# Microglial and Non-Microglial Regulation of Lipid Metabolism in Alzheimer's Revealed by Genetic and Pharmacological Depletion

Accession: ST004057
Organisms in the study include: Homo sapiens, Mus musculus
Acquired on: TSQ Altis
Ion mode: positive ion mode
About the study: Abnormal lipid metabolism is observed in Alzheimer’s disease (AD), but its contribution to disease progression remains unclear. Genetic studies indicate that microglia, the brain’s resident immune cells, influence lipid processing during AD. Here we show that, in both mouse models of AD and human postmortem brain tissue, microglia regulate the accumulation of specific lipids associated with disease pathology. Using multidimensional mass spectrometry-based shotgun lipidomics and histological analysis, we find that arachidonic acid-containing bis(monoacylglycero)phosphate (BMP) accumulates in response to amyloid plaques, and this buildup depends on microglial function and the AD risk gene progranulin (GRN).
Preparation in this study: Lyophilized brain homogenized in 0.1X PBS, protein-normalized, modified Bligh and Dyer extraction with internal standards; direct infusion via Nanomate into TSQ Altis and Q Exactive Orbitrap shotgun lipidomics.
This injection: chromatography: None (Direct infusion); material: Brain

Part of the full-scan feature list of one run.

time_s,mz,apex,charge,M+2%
19,809.9,3.3e5,-,-
19,831.7,3.2e5,-,-
19,868.5,3.2e5,-,-
19,581.0,3.1e5,-,-
19,996.9,3.1e5,-,-
19,633.9,3.0e5,-,-
19,862.4,4.3e5,-,-
19,749.1,4.0e5,-,-
19,668.8,3.9e5,-,-
19,914.5,3.9e5,-,-
19,635.2,3.8e5,-,-
19,877.2,3.7e5,-,-
19,908.2,3.5e5,-,-
19,901.9,3.5e5,-,-
19,890.7,3.3e5,-,-
19,917.7,3.2e5,-,-
20,857.9,4.9e5,-,-
20,663.2,4.4e5,-,-
20,639.3,3.9e5,-,-
20,921.5,3.8e5,-,-
20,625.3,3.7e5,-,-
20,922.6,3.6e5,1,-
20,630.0,3.5e5,-,-
20,549.0,3.5e5,-,-
20,690.3,3.5e5,-,-
20,666.4,3.4e5,-,-
20,969.6,3.2e5,-,-
20,543.2,3.1e5,-,-
20,620.9,3.8e5,-,-
20,513.4,3.8e5,-,-
20,884.1,3.6e5,-,-
20,950.5,3.5e5,-,-
20,982.8,3.4e5,-,-
20,878.1,3.3e5,-,-
20,928.3,3.3e5,-,-
20,744.0,3.2e5,-,-
20,643.1,3.2e5,-,-
20,857.5,3.1e5,-,-
21,688.8,5.3e5,-,-
21,508.9,4.4e5,-,-
21,731.1,4.0e5,-,-
21,960.9,3.7e5,-,-
21,996.2,3.5e5,-,-
21,728.0,3.1e5,-,-
21,965.7,3.0e5,-,-
21,976.3,3.0e5,-,-
21,787.6,8.2e5,-,-
21,854.3,4.8e5,-,-
21,576.7,3.5e5,-,-
21,707.5,3.4e5,-,-
21,720.0,3.4e5,-,-
21,822.0,3.2e5,-,-
21,678.0,3.1e5,-,-
21,591.5,3.1e5,-,-
22,592.3,5.1e5,-,-
22,661.3,5.1e5,-,-
22,535.9,3.9e5,-,-
22,860.4,3.9e5,-,-
22,650.2,3.9e5,-,-
22,709.2,3.5e5,-,-
22,752.1,3.5e5,-,-
22,732.1,3.4e5,-,-
22,916.8,3.4e5,-,-
22,534.0,3.3e5,-,-
22,596.5,4.8e5,-,-
22,575.9,3.6e5,-,-
22,870.3,3.4e5,-,-
22,664.8,3.2e5,-,-
22,619.5,3.1e5,-,-
23,550.5,9.0e5,-,-
23,688.3,5.6e5,-,-
23,617.2,4.6e5,-,-
23,571.8,3.8e5,-,-
23,844.7,3.8e5,-,-
23,888.6,3.5e5,-,-
23,585.8,3.3e5,-,-
23,874.9,3.3e5,-,-
23,982.5,3.2e5,-,-
23,554.8,4.8e5,-,-
23,552.4,4.4e5,-,-
23,747.2,4.1e5,-,-
23,828.1,3.6e5,-,-
23,785.8,3.6e5,-,-
23,931.5,3.5e5,-,-
23,967.6,3.4e5,-,-
24,674.4,1.7e6,1,-
24,594.6,5.4e5,-,-
24,686.3,4.9e5,-,-
24,717.3,4.6e5,-,-
24,661.6,4.5e5,-,-
24,897.4,4.0e5,-,-
24,838.2,4.0e5,1,-
24,516.3,3.5e5,-,-
24,959.5,3.2e5,-,-
24,760.5,3.1e6,-,-
24,734.5,1.7e6,-,-
24,631.3,6.5e5,-,-
24,821.6,4.4e5,-,-
24,685.4,3.8e5,-,-
24,618.8,3.7e5,-,-
